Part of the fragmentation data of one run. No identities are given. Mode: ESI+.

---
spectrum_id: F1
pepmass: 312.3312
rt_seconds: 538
mz_values: [135.0514, 213.9788, 184.1198, 107.0927, 204.1490, 109.1055, 227.1698, 143.0800, 183.0734, 139.1130]
intensity_values: [999, 909, 892, 856, 838, 803, 767, 731, 731, 713]

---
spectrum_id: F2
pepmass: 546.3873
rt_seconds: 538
mz_values: [489.3169, 544.3674, 183.0620, 434.2494, 543.3996, 207.0623, 225.0747, 226.0791, 377.1956, 435.2547]
intensity_values: [999, 945, 890, 808, 568, 548, 548, 548, 479, 445]

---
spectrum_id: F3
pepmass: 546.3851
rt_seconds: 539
mz_values: [183.0622, 544.3619, 432.2385, 437.2155, 177.0883, 489.3160, 434.2555, 543.4517, 375.2480, 490.3192]
intensity_values: [999, 886, 748, 691, 591, 565, 515, 496, 421, 415]

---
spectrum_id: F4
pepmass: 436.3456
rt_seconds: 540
mz_values: [278.2122, 104.0885, 277.1188, 236.1973, 151.1495, 164.1082, 217.2082, 111.1196, 377.1858, 121.0590]
intensity_values: [999, 518, 500, 490, 473, 473, 455, 446, 446, 437]

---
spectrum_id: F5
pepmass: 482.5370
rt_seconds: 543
mz_values: [254.2839, 465.5241, 464.5139, 480.5153, 123.1158, 463.4638, 113.0730, 480.5666, 172.1126, 282.3110]
intensity_values: [999, 775, 676, 484, 385, 282, 260, 255, 251, 246]

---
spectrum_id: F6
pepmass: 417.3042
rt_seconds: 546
mz_values: [415.2797, 230.0831, 321.2044, 205.1514, 189.0871, 199.0709, 359.2862, 252.1341, 359.2598, 123.0953]
intensity_values: [999, 905, 873, 843, 811, 796, 749, 718, 702, 655]

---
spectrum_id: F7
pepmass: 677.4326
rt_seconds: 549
mz_values: [677.4233, 617.3987, 515.3947, 613.3671, 183.1087, 428.3028, 561.3337, 675.4569, 252.3113, 303.2391]
intensity_values: [999, 127, 93, 92, 85, 82, 81, 81, 78, 75]

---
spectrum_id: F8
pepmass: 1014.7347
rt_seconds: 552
mz_values: [560.3902, 477.3197, 561.3932, 558.3705, 563.3586, 559.3809, 438.5019, 558.4195, 562.3960, 564.3559]
intensity_values: [999, 330, 219, 200, 181, 83, 77, 75, 63, 58]

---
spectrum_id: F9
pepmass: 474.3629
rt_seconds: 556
mz_values: [361.1914, 362.2292, 305.1307, 362.2003, 363.2329, 171.0654, 153.0549, 365.1978, 417.2571, 417.2994]
intensity_values: [999, 837, 552, 369, 321, 254, 219, 214, 212, 167]

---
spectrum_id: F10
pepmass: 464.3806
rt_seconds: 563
mz_values: [176.1073, 222.1127, 194.1174, 148.1118, 204.0991, 149.0964, 134.0958, 167.1110, 125.0574, 166.1231]
intensity_values: [999, 792, 497, 310, 293, 242, 205, 198, 167, 165]

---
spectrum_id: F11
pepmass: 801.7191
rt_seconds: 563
mz_values: [222.1122, 223.1170, 240.1231, 334.2373, 224.1206, 335.2207, 438.5028, 799.5134, 798.5388, 194.1145]
intensity_values: [999, 255, 252, 115, 99, 98, 92, 84, 77, 73]

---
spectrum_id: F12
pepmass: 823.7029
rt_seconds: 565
mz_values: [486.3533, 483.5399, 482.5293, 487.3552, 484.5450, 485.4025, 226.9533, 361.2020, 421.8974, 489.4241]
intensity_values: [999, 858, 820, 717, 505, 440, 407, 358, 277, 271]

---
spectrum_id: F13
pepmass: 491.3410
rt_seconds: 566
mz_values: [379.2065, 489.4174, 489.3782, 489.3241, 488.3516, 361.1375, 169.0532, 174.0242, 352.3224, 137.1460]
intensity_values: [999, 886, 739, 563, 500, 422, 415, 394, 394, 359]

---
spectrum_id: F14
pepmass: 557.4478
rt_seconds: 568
mz_values: [557.4401, 237.1115, 555.3760, 555.4495, 197.1549, 223.1443, 459.3984, 474.3334, 528.2839, 238.1070]
intensity_values: [999, 348, 283, 255, 235, 222, 222, 214, 210, 206]

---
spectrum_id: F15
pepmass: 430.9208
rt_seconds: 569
mz_values: [226.9495, 429.3694, 429.2970, 158.9660, 413.1213, 389.3312, 429.2576, 165.0967, 173.0961, 275.1943]
intensity_values: [999, 736, 416, 350, 241, 232, 232, 228, 228, 223]

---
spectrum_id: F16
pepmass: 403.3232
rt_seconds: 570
mz_values: [403.3182, 401.2964, 343.2144, 315.2366, 333.2039, 149.0940, 236.1457, 347.2231, 237.1407, 337.2744]
intensity_values: [999, 506, 425, 371, 351, 338, 324, 304, 297, 297]

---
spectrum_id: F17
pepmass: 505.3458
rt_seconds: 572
mz_values: [503.3695, 503.4032, 503.3271, 445.2645, 503.2924, 371.1597, 219.1739, 503.4649, 453.2714, 303.0551]
intensity_values: [999, 905, 637, 556, 549, 437, 381, 375, 368, 356]

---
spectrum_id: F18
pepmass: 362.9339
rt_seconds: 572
mz_values: [361.2428, 226.9501, 305.2025, 361.1844, 247.0997, 276.0762, 183.1517, 361.1351, 361.3398, 150.0650]
intensity_values: [999, 468, 262, 251, 217, 213, 206, 198, 195, 183]

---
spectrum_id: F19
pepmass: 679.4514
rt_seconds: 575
mz_values: [679.4458, 677.4279, 239.0892, 279.0861, 340.3586, 340.4108, 617.4057, 676.5001, 320.1457, 611.3636]
intensity_values: [999, 961, 520, 417, 380, 319, 314, 295, 286, 286]

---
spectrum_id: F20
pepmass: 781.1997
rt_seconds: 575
mz_values: [778.5020, 779.4949, 777.4744, 779.5436, 362.1789, 438.4879, 363.1909, 362.9281, 457.3213, 779.1566]
intensity_values: [999, 816, 594, 485, 341, 317, 292, 267, 267, 267]

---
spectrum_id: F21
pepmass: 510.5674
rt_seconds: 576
mz_values: [510.5608, 492.5556, 286.3116, 282.3172, 508.3302, 254.2844, 258.2787, 223.0985, 508.5568, 442.3382]
intensity_values: [999, 124, 96, 81, 73, 57, 54, 44, 40, 32]

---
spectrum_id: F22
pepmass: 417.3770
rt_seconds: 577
mz_values: [305.1413, 415.2866, 113.0625, 221.2041, 171.0648, 172.1134, 280.1823, 221.1124, 227.0171, 293.1247]
intensity_values: [999, 865, 775, 746, 701, 686, 686, 641, 641, 611]

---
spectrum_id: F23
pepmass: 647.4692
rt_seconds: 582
mz_values: [645.5176, 226.9572, 518.4831, 644.5275, 587.6016, 109.1062, 458.8946, 403.3327, 501.5131, 645.4279]
intensity_values: [999, 631, 578, 552, 526, 517, 500, 482, 447, 447]

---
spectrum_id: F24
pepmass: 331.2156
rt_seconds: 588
mz_values: [240.2802, 216.0190, 125.0596, 198.1425, 132.9825, 211.0747, 225.0481, 329.2087, 219.0955, 257.1331]
intensity_values: [999, 957, 914, 893, 871, 871, 829, 829, 787, 787]

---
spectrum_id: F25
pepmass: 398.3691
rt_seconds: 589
mz_values: [280.2979, 114.0920, 338.3397, 109.1042, 163.0798, 123.0803, 123.1174, 298.2994, 298.3235, 121.0984]
intensity_values: [999, 415, 336, 275, 275, 229, 229, 215, 215, 210]

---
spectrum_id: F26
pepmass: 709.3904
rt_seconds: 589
mz_values: [466.5330, 706.4615, 279.0854, 671.3824, 707.4554, 195.1450, 707.4961, 226.9495, 368.1989, 468.5280]
intensity_values: [999, 629, 400, 375, 375, 356, 341, 336, 327, 297]

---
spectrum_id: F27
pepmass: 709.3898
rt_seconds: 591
mz_values: [706.4507, 215.1280, 466.5368, 467.5385, 207.0979, 265.1154, 297.0928, 279.0858, 705.5592, 226.9553]
intensity_values: [999, 879, 808, 674, 425, 397, 354, 349, 349, 325]

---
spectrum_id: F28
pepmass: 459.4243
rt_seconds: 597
mz_values: [457.2203, 177.0934, 389.2455, 125.0594, 457.4000, 109.1020, 151.1469, 457.3225, 199.0903, 456.4971]
intensity_values: [999, 802, 736, 697, 697, 671, 671, 671, 657, 657]

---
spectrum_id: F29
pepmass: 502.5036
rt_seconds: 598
mz_values: [235.1325, 333.2721, 250.8965, 405.3296, 500.7866, 245.1074, 409.0446, 445.3649, 349.2427, 390.3127]
intensity_values: [999, 936, 827, 811, 811, 780, 749, 734, 718, 702]

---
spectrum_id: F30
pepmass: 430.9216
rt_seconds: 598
mz_values: [158.9642, 319.1918, 429.2870, 372.2156, 184.8886, 219.0275, 185.1447, 311.3222, 373.2015, 233.1482]
intensity_values: [999, 839, 586, 566, 373, 360, 346, 340, 320, 313]

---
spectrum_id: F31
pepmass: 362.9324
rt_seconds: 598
mz_values: [158.9644, 361.2714, 361.2307, 293.1753, 151.1469, 119.0526, 361.3130, 304.2118, 123.0400, 251.1275]
intensity_values: [999, 705, 678, 318, 275, 240, 209, 194, 190, 190]

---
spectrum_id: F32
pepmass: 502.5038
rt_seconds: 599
mz_values: [167.1640, 237.1035, 485.3937, 278.8343, 249.1154, 500.4368, 255.2056, 482.1892, 377.2359, 390.2499]
intensity_values: [999, 999, 848, 835, 794, 794, 725, 711, 698, 698]

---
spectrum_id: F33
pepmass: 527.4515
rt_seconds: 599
mz_values: [525.8502, 525.4255, 525.2811, 525.3524, 151.0467, 177.0909, 333.2286, 459.4147, 117.9628, 231.0984]
intensity_values: [999, 803, 754, 705, 588, 568, 558, 529, 509, 490]

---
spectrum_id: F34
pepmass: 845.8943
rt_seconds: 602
mz_values: [480.5125, 481.5174, 368.3470, 466.5332, 467.5332, 226.9484, 369.3562, 482.5094, 365.1404, 502.4982]
intensity_values: [999, 284, 207, 134, 96, 78, 70, 59, 55, 54]

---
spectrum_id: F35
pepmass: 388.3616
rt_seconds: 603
mz_values: [299.2212, 178.1014, 301.1419, 156.0929, 164.0827, 221.1062, 293.1414, 222.1106, 163.0695, 345.2105]
intensity_values: [999, 894, 841, 824, 824, 824, 824, 806, 789, 789]

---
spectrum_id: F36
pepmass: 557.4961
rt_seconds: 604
mz_values: [557.4892, 226.9481, 555.4328, 555.4749, 497.2876, 173.0905, 158.9672, 525.8432, 109.1021, 233.1169]
intensity_values: [999, 142, 142, 123, 105, 94, 83, 75, 73, 72]

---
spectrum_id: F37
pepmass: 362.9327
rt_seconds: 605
mz_values: [361.2702, 158.9647, 361.2383, 226.9489, 361.1979, 343.1770, 331.3364, 190.0983, 324.3367, 295.1552]
intensity_values: [999, 541, 492, 311, 284, 181, 169, 142, 140, 132]

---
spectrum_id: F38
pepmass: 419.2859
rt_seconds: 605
mz_values: [417.2900, 417.2490, 417.3231, 361.2531, 216.9706, 122.1036, 277.1811, 359.2619, 287.1476, 293.1404]
intensity_values: [999, 846, 610, 503, 488, 404, 404, 404, 366, 366]

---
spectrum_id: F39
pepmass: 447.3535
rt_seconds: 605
mz_values: [445.3362, 149.0230, 445.2733, 445.3556, 359.2585, 148.0627, 249.1123, 126.1503, 429.2585, 275.1609]
intensity_values: [999, 559, 516, 403, 349, 328, 322, 296, 285, 279]

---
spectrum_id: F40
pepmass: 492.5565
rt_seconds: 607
mz_values: [492.5508, 490.5299, 490.3118, 207.1349, 285.1114, 271.3135, 476.4733, 109.1023, 361.1823, 215.1192]
intensity_values: [999, 78, 65, 64, 59, 52, 52, 51, 51, 50]

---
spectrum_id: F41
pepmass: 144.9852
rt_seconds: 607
mz_values: [103.9582, 131.9631, 105.9564, 105.9798, 133.9601, 121.9662, 123.9642, 121.8468, 132.0619]
intensity_values: [999, 463, 373, 201, 193, 184, 163, 116, 81]

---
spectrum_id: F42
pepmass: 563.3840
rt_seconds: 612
mz_values: [226.9500, 158.9648, 561.4681, 561.3366, 561.5026, 561.4375, 561.8583, 282.3142, 547.4996, 560.5016]
intensity_values: [999, 695, 667, 527, 487, 356, 316, 304, 256, 236]

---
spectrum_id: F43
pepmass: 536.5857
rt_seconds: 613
mz_values: [534.3241, 492.5508, 475.3264, 375.3058, 399.3644, 520.5782, 251.1711, 277.1786, 371.2605, 205.1628]
intensity_values: [999, 761, 546, 532, 532, 474, 410, 410, 410, 402]

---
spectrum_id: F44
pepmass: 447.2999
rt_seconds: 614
mz_values: [445.3604, 445.2809, 163.0849, 434.4950, 179.0031, 164.0796, 238.1100, 218.8982, 205.0887, 260.0359]
intensity_values: [999, 477, 409, 409, 386, 335, 323, 301, 295, 295]

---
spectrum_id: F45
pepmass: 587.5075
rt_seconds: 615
mz_values: [585.4797, 193.0818, 569.4819, 585.3478, 585.3826, 277.1752, 499.4760, 583.8864, 361.1560, 584.4675]
intensity_values: [999, 813, 622, 492, 487, 452, 407, 371, 356, 341]

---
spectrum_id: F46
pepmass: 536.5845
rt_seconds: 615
mz_values: [492.5486, 300.0562, 149.0494, 282.3189, 193.0874, 521.5333, 135.0076, 281.0493, 291.1140, 249.1783]
intensity_values: [999, 931, 855, 826, 797, 692, 615, 567, 557, 547]

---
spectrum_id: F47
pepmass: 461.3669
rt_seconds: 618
mz_values: [461.3656, 459.3168, 459.3414, 459.2511, 337.1679, 459.4692, 235.1493, 419.2395, 140.1550, 347.1447]
intensity_values: [999, 891, 604, 558, 527, 511, 488, 488, 441, 441]

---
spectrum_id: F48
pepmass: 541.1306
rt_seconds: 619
mz_values: [538.5884, 493.5535, 537.5711, 539.5920, 301.0627, 149.0477, 539.3614, 539.4204, 200.9540, 281.0624]
intensity_values: [999, 520, 440, 440, 391, 361, 346, 274, 255, 255]

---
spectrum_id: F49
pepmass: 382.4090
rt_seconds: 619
mz_values: [382.4127, 209.0801, 109.0980, 130.1177, 138.0541, 95.0855, 158.1544, 199.1159, 123.0799, 380.2954]
intensity_values: [999, 412, 384, 363, 342, 328, 321, 321, 314, 300]

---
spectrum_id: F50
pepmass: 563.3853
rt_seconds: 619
mz_values: [226.9514, 158.9652, 561.4075, 561.3632, 282.3123, 474.4459, 561.3281, 561.4512, 561.5267, 174.1423]
intensity_values: [999, 364, 362, 360, 226, 214, 197, 193, 169, 165]

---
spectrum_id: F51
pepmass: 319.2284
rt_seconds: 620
mz_values: [317.1902, 123.0423, 204.1009, 181.1532, 113.0582, 251.0954, 150.1358, 263.1584, 301.1836, 109.0980]
intensity_values: [999, 978, 893, 850, 765, 765, 744, 701, 553, 531]

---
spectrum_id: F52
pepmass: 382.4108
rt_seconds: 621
mz_values: [382.4054, 158.1537, 154.1545, 104.9758, 98.1017, 111.0840, 245.1326, 309.1175, 333.1622, 121.0590]
intensity_values: [999, 790, 184, 170, 159, 159, 151, 151, 151, 148]

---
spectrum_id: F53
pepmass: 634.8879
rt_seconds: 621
mz_values: [226.9517, 158.9646, 115.0776, 156.1005, 317.2466, 227.9525, 294.9365, 632.5259, 479.2703, 631.3605]
intensity_values: [999, 273, 104, 101, 100, 94, 90, 87, 84, 84]

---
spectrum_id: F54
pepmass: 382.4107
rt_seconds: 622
mz_values: [158.1536, 382.4056, 159.1584, 186.1877, 172.1717, 178.9846, 291.2129, 107.0913, 205.1231, 219.8624]
intensity_values: [999, 550, 187, 132, 126, 96, 82, 80, 80, 80]

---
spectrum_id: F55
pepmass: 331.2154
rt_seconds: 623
mz_values: [281.1827, 135.1141, 141.0898, 240.2772, 232.1620, 194.1205, 258.0148, 260.1548, 307.9046, 247.1375]
intensity_values: [999, 890, 847, 716, 695, 673, 673, 651, 651, 608]

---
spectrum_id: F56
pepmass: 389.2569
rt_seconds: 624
mz_values: [387.2330, 329.2410, 184.1228, 191.0657, 180.0513, 123.0424, 149.0240, 214.1161, 319.1818, 261.1403]
intensity_values: [999, 407, 363, 363, 340, 333, 333, 326, 311, 303]

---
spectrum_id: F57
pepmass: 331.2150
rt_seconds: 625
mz_values: [329.1973, 191.1043, 193.0822, 289.1855, 174.0532, 240.2681, 207.1435, 261.1350, 189.0901, 117.0741]
intensity_values: [999, 585, 536, 536, 500, 500, 475, 451, 414, 402]

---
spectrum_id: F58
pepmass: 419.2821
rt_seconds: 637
mz_values: [419.2776, 417.2568, 417.3476, 361.2018, 263.1632, 349.2136, 171.0595, 361.2774, 250.1125, 279.1937]
intensity_values: [999, 323, 225, 180, 152, 152, 149, 140, 138, 135]

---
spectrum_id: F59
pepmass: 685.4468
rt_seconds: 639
mz_values: [683.5397, 682.6103, 226.9497, 683.6160, 683.4127, 682.4545, 540.3646, 186.1265, 247.9263, 366.2383]
intensity_values: [999, 774, 754, 721, 410, 390, 357, 344, 337, 337]

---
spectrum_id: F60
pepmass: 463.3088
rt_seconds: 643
mz_values: [461.3557, 461.2747, 403.2768, 461.3137, 337.1568, 119.0852, 402.2981, 149.0889, 209.1234, 276.1290]
intensity_values: [999, 980, 751, 714, 685, 666, 561, 495, 495, 495]

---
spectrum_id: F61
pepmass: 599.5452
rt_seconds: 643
mz_values: [597.4768, 226.9530, 597.5348, 327.1241, 302.1271, 173.1560, 188.0975, 558.5519, 559.5796, 569.3636]
intensity_values: [999, 875, 843, 708, 656, 604, 583, 583, 573, 562]

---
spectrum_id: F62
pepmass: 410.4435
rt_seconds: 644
mz_values: [410.4387, 158.1541, 123.1173, 355.2494, 111.1195, 327.1205, 107.0907, 298.2855, 408.2500, 391.1745]
intensity_values: [999, 791, 286, 286, 281, 281, 270, 264, 264, 253]

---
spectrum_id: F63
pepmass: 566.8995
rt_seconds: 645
mz_values: [226.9512, 564.3792, 565.3740, 158.9643, 362.9244, 520.5850, 284.2980, 563.3759, 255.1166, 464.5116]
intensity_values: [999, 250, 221, 209, 145, 121, 118, 118, 116, 95]

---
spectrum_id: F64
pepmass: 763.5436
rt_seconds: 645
mz_values: [494.5645, 226.9545, 761.5146, 495.5635, 157.1216, 403.9765, 761.1741, 396.9190, 320.1577, 388.2355]
intensity_values: [999, 549, 546, 289, 214, 214, 210, 203, 196, 193]

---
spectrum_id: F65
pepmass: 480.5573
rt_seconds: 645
mz_values: [477.3388, 286.3151, 449.2630, 111.1216, 250.1594, 478.3508, 220.1070, 377.2321, 478.2720, 196.0997]
intensity_values: [999, 957, 832, 805, 735, 721, 707, 707, 707, 694]

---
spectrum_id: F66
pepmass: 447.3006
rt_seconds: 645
mz_values: [445.3673, 399.2349, 445.3337, 445.4160, 178.9891, 444.3534, 415.4336, 445.2807, 261.1479, 317.1613]
intensity_values: [999, 790, 607, 483, 470, 438, 398, 398, 366, 366]

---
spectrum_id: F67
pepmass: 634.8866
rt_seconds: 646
mz_values: [226.9509, 632.5762, 337.2009, 158.9675, 235.1280, 632.2659, 233.2214, 412.2514, 279.1969, 516.1626]
intensity_values: [999, 142, 119, 115, 113, 111, 110, 106, 100, 100]

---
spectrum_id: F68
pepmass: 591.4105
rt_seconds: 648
mz_values: [589.4426, 265.1773, 589.4849, 291.2368, 535.3942, 589.3430, 191.1786, 501.4651, 528.4445, 588.4689]
intensity_values: [999, 774, 539, 403, 370, 370, 361, 356, 342, 338]

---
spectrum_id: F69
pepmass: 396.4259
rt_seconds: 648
mz_values: [172.1702, 173.1729, 144.1434, 186.1866, 213.1097, 228.2305, 271.0597, 281.1061, 140.1458, 151.0788]
intensity_values: [999, 140, 136, 112, 94, 92, 90, 88, 83, 82]

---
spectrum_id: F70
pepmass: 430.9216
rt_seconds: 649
mz_values: [429.3350, 429.3073, 165.0919, 281.1325, 105.9712, 371.2874, 158.9741, 207.0630, 361.2356, 320.1531]
intensity_values: [999, 533, 421, 398, 383, 376, 368, 361, 361, 353]

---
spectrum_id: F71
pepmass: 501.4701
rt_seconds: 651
mz_values: [501.4692, 499.4445, 303.2103, 429.2988, 123.0420, 389.2551, 498.5735, 415.4106, 457.4037, 498.3214]
intensity_values: [999, 845, 360, 307, 301, 301, 296, 290, 290, 290]

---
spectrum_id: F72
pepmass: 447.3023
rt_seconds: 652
mz_values: [445.3641, 445.3326, 445.2738, 445.3258, 391.2055, 344.7047, 161.1309, 307.1081, 235.1321, 391.1268]
intensity_values: [999, 635, 582, 441, 411, 382, 288, 282, 265, 265]

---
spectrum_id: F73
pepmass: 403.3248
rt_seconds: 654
mz_values: [401.2208, 403.3211, 401.2634, 259.1634, 132.1116, 165.0887, 121.1071, 218.0830, 193.0855, 287.1508]
intensity_values: [999, 827, 696, 616, 585, 565, 535, 515, 474, 474]

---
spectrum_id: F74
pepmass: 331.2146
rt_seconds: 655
mz_values: [329.1910, 119.0831, 91.0554, 109.0626, 193.0836, 78.0649, 214.1216, 112.0488, 273.1605, 124.0865]
intensity_values: [999, 583, 547, 547, 535, 523, 476, 464, 464, 440]

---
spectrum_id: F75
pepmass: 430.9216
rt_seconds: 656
mz_values: [158.9628, 226.9533, 429.2730, 429.3227, 371.2198, 275.1210, 221.1209, 303.2003, 415.2022, 357.2289]
intensity_values: [999, 389, 363, 266, 254, 251, 228, 195, 191, 187]

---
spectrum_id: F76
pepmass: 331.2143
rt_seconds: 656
mz_values: [212.1514, 329.1942, 315.1510, 119.0873, 219.0658, 121.0939, 215.0895, 297.1418, 123.0797, 166.1054]
intensity_values: [999, 972, 684, 643, 616, 602, 561, 561, 534, 493]

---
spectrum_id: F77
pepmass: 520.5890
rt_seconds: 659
mz_values: [270.3159, 518.3167, 517.4840, 518.5131, 268.2973, 459.3423, 461.3158, 151.1415, 518.3931, 235.2011]
intensity_values: [999, 870, 784, 752, 741, 741, 731, 623, 580, 569]

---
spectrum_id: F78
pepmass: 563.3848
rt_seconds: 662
mz_values: [226.9523, 563.3788, 561.3502, 282.3174, 216.9212, 561.4913, 158.9661, 284.2969, 561.4535, 123.1242]
intensity_values: [999, 931, 435, 212, 155, 150, 144, 129, 121, 117]

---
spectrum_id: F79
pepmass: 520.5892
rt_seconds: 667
mz_values: [520.5814, 492.5523, 518.5229, 223.0879, 518.8479, 282.3241, 517.5084, 335.2231, 517.4144, 518.3889]
intensity_values: [999, 169, 164, 159, 147, 116, 112, 109, 109, 100]

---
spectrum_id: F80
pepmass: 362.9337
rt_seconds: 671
mz_values: [361.2360, 158.9631, 361.2684, 226.9526, 301.1460, 345.1996, 360.2161, 161.1011, 302.2281, 303.2473]
intensity_values: [999, 807, 761, 628, 228, 205, 185, 175, 172, 172]

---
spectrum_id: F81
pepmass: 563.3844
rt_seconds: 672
mz_values: [226.9515, 158.9635, 561.3593, 284.2954, 561.4524, 506.5770, 560.4031, 561.2803, 512.8048, 207.1006]
intensity_values: [999, 393, 283, 151, 139, 134, 134, 126, 122, 109]

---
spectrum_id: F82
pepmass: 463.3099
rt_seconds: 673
mz_values: [461.2261, 402.3030, 279.1807, 461.3558, 291.1146, 149.0892, 461.2767, 140.0893, 303.2047, 163.0735]
intensity_values: [999, 885, 847, 847, 822, 734, 695, 670, 658, 645]

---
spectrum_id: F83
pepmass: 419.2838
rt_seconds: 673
mz_values: [419.2779, 417.2932, 401.3028, 416.4331, 293.1379, 403.2697, 131.0823, 203.0334, 339.8600, 127.0373]
intensity_values: [999, 573, 276, 224, 193, 181, 162, 156, 156, 150]

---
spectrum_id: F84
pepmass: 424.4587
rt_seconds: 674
mz_values: [200.2052, 126.1215, 99.0821, 163.0801, 202.2090, 130.9683, 228.2344, 363.1490, 173.1747, 251.0895]
intensity_values: [999, 533, 432, 432, 406, 390, 390, 390, 381, 381]

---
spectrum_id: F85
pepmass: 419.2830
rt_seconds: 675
mz_values: [417.2952, 417.4318, 349.2046, 165.0571, 336.2118, 149.1378, 417.3923, 168.0379, 249.8737, 303.1458]
intensity_values: [999, 950, 743, 719, 682, 670, 670, 658, 621, 621]

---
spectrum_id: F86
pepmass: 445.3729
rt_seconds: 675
mz_values: [443.3561, 291.1622, 389.2605, 135.0056, 375.2487, 319.1866, 349.2326, 317.2223, 111.0863, 207.1063]
intensity_values: [999, 612, 612, 530, 510, 489, 479, 469, 459, 459]

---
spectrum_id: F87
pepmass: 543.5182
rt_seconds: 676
mz_values: [135.0032, 216.9191, 541.4249, 541.3495, 541.4921, 305.1659, 541.1200, 157.9288, 383.1939, 389.2292]
intensity_values: [999, 879, 879, 866, 771, 722, 674, 650, 614, 614]

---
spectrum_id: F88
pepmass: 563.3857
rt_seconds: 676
mz_values: [226.9522, 158.9637, 561.3427, 282.3098, 561.3730, 561.3547, 561.5225, 503.4504, 195.1063, 403.3376]
intensity_values: [999, 319, 263, 221, 221, 192, 184, 132, 130, 124]

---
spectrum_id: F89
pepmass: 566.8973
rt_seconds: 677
mz_values: [226.9520, 158.9647, 565.3758, 564.3815, 268.2981, 564.6226, 521.5906, 284.2961, 563.3766, 282.3132]
intensity_values: [999, 270, 231, 227, 98, 98, 94, 88, 86, 78]

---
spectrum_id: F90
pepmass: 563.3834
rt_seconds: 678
mz_values: [226.9524, 563.3761, 561.3468, 561.4382, 158.9632, 309.1566, 193.0768, 560.4968, 277.1295, 493.3311]
intensity_values: [999, 419, 247, 219, 204, 134, 124, 104, 94, 94]

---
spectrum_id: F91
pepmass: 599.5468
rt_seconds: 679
mz_values: [599.5385, 596.3881, 226.9528, 597.5143, 254.2854, 282.3139, 492.5497, 281.1427, 277.1823, 475.3615]
intensity_values: [999, 431, 360, 284, 228, 207, 192, 168, 165, 165]

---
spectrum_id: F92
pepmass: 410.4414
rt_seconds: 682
mz_values: [158.1542, 186.1847, 172.1708, 169.0401, 325.1930, 211.1353, 154.1594, 301.0695, 46.9690, 278.2266]
intensity_values: [999, 613, 276, 238, 201, 197, 178, 178, 170, 170]

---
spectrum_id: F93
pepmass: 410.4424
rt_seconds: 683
mz_values: [158.1543, 186.1857, 159.1537, 172.1716, 343.2256, 204.9892, 121.0198, 137.1205, 177.0939, 345.2435]
intensity_values: [999, 652, 216, 198, 155, 134, 129, 129, 124, 124]

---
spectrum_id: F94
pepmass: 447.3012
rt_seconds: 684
mz_values: [445.3656, 445.3192, 445.2617, 188.9839, 233.1154, 399.2448, 400.2377, 357.2750, 412.2197, 308.7470]
intensity_values: [999, 780, 590, 542, 362, 304, 290, 285, 281, 271]

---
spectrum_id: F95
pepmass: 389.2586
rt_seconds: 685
mz_values: [387.2389, 222.1138, 331.1957, 345.2466, 368.8409, 261.1412, 319.1106, 174.8127, 174.9970, 195.0672]
intensity_values: [999, 434, 412, 404, 389, 382, 382, 375, 375, 375]

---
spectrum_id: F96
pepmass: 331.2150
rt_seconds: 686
mz_values: [331.2118, 174.1398, 291.1586, 106.0738, 329.2122, 162.0903, 265.1449, 173.0358, 201.8892, 201.0925]
intensity_values: [999, 186, 186, 169, 169, 162, 162, 155, 155, 151]

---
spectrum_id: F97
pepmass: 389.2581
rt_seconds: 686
mz_values: [389.2529, 387.2404, 387.1843, 184.9827, 178.9924, 373.2578, 108.0591, 331.2578, 261.1414, 275.1308]
intensity_values: [999, 134, 128, 107, 105, 103, 100, 98, 92, 92]

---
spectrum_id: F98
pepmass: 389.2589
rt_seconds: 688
mz_values: [387.2335, 332.1949, 179.1073, 373.2042, 258.0759, 273.1775, 327.1897, 331.2089, 251.0990, 329.1764]
intensity_values: [999, 908, 522, 477, 467, 458, 449, 440, 431, 431]

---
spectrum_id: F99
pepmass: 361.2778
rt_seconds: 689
mz_values: [317.2187, 90.9720, 273.0688, 226.9484, 305.2145, 90.9568, 329.1365, 105.0738, 177.0701, 274.2640]
intensity_values: [999, 980, 961, 922, 903, 884, 865, 845, 845, 845]

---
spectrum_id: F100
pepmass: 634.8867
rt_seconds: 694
mz_values: [226.9517, 362.9211, 158.9613, 596.4642, 380.2536, 612.0710, 279.1270, 499.3629, 189.0543, 323.2122]
intensity_values: [999, 235, 158, 121, 115, 113, 108, 108, 106, 106]

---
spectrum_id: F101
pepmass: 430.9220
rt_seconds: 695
mz_values: [226.9513, 158.9657, 429.3251, 228.9520, 393.2317, 227.9536, 90.9812, 210.9847, 290.1738, 348.3431]
intensity_values: [999, 493, 307, 183, 132, 125, 122, 119, 119, 117]

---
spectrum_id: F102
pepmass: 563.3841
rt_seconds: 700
mz_values: [226.9504, 563.3762, 158.9635, 561.3727, 561.3263, 295.1547, 282.3200, 251.0928, 433.2853, 560.3116]
intensity_values: [999, 879, 298, 283, 247, 176, 165, 109, 105, 105]

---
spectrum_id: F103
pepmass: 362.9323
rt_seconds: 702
mz_values: [361.2697, 158.9645, 361.2341, 361.1713, 223.0927, 226.9523, 303.1640, 252.1530, 251.0859, 265.0992]
intensity_values: [999, 910, 689, 322, 224, 221, 208, 172, 165, 156]

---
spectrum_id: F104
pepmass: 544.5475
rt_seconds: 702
mz_values: [541.5001, 542.4438, 344.2250, 542.4034, 527.4351, 261.1507, 207.1403, 97.0636, 135.0099, 458.4302]
intensity_values: [999, 788, 764, 741, 717, 646, 635, 623, 588, 588]

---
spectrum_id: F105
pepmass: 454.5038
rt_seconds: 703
mz_values: [454.4971, 254.2853, 226.2533, 258.2769, 282.3150, 230.2443, 452.2424, 371.1685, 132.9917, 324.3547]
intensity_values: [999, 294, 170, 91, 82, 78, 76, 74, 68, 65]

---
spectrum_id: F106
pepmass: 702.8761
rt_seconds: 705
mz_values: [226.9513, 362.9248, 158.9607, 699.5063, 294.9441, 430.9074, 430.9382, 532.4497, 700.6512, 699.6060]
intensity_values: [999, 220, 142, 126, 119, 115, 112, 108, 97, 96]

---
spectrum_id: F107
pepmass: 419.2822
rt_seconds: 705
mz_values: [419.2767, 293.1420, 417.2690, 417.3000, 359.1879, 363.1860, 193.0889, 417.3619, 359.2596, 371.2415]
intensity_values: [999, 333, 297, 259, 224, 183, 160, 158, 150, 150]

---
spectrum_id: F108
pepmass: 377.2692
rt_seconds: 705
mz_values: [375.2333, 193.0956, 375.2280, 375.3248, 361.1937, 216.0130, 257.1328, 190.1394, 361.1596, 126.9697]
intensity_values: [999, 643, 619, 488, 457, 410, 395, 380, 380, 372]

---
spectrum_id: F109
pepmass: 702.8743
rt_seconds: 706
mz_values: [226.9509, 362.9279, 699.6078, 699.5634, 294.9346, 158.9632, 123.0466, 367.2063, 699.4333, 362.2005]
intensity_values: [999, 371, 185, 159, 133, 123, 90, 89, 89, 87]

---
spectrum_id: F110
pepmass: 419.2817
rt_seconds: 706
mz_values: [417.2534, 417.2919, 263.1702, 399.2420, 361.2012, 231.1377, 307.1851, 319.1836, 331.2152, 108.0547]
intensity_values: [999, 450, 362, 336, 331, 295, 274, 274, 269, 264]

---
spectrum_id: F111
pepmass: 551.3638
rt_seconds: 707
mz_values: [549.3629, 254.2833, 282.3131, 549.6026, 549.5683, 137.0633, 235.1325, 549.2806, 549.8297, 547.8482]
intensity_values: [999, 955, 809, 540, 467, 408, 408, 408, 401, 394]

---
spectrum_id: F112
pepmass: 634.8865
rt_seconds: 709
mz_values: [226.9523, 158.9630, 632.4966, 284.2955, 362.9302, 631.4864, 632.3524, 191.0357, 299.1429, 468.3152]
intensity_values: [999, 185, 130, 86, 73, 73, 61, 59, 59, 59]

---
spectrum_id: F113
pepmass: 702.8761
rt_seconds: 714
mz_values: [362.9299, 430.9188, 226.9541, 699.6069, 364.9341, 699.5646, 294.1586, 566.8849, 700.5936, 700.5479]
intensity_values: [999, 966, 472, 218, 213, 198, 195, 177, 177, 172]

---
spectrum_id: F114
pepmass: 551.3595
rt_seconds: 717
mz_values: [254.2840, 549.3350, 549.3654, 283.3228, 282.3222, 534.5604, 506.5667, 507.5757, 268.2927, 483.0511]
intensity_values: [999, 835, 715, 519, 470, 393, 377, 366, 333, 306]

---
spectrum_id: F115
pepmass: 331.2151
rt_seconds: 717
mz_values: [240.2719, 306.0768, 329.1994, 329.2260, 222.1818, 314.1591, 95.0912, 190.1860, 263.1259, 313.3341]
intensity_values: [999, 799, 799, 766, 749, 733, 699, 699, 683, 683]

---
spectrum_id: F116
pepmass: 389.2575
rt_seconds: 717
mz_values: [389.2527, 387.2430, 387.2118, 149.0257, 187.0943, 177.0909, 287.1408, 113.0623, 253.1031, 318.1651]
intensity_values: [999, 145, 126, 96, 92, 90, 86, 85, 85, 85]

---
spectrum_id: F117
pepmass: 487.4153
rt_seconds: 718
mz_values: [487.4121, 485.3984, 485.3692, 485.2820, 485.3144, 419.2067, 122.1057, 441.2290, 226.9518, 472.2415]
intensity_values: [999, 828, 745, 502, 390, 355, 337, 331, 313, 296]

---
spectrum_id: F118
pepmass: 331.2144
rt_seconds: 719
mz_values: [119.0875, 181.0943, 149.1352, 88.9313, 229.0910, 113.0646, 175.0259, 329.1736, 207.1404, 181.0594]
intensity_values: [999, 852, 835, 819, 786, 770, 770, 770, 639, 623]

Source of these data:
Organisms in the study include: Acropora, Porites
Instrument: maXis
Setting: Starbuck island
Transect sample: B
Material: coral or algae tissue disc
Method: maXis qTOF positive mode
Extract: 70% methanol
Dataset: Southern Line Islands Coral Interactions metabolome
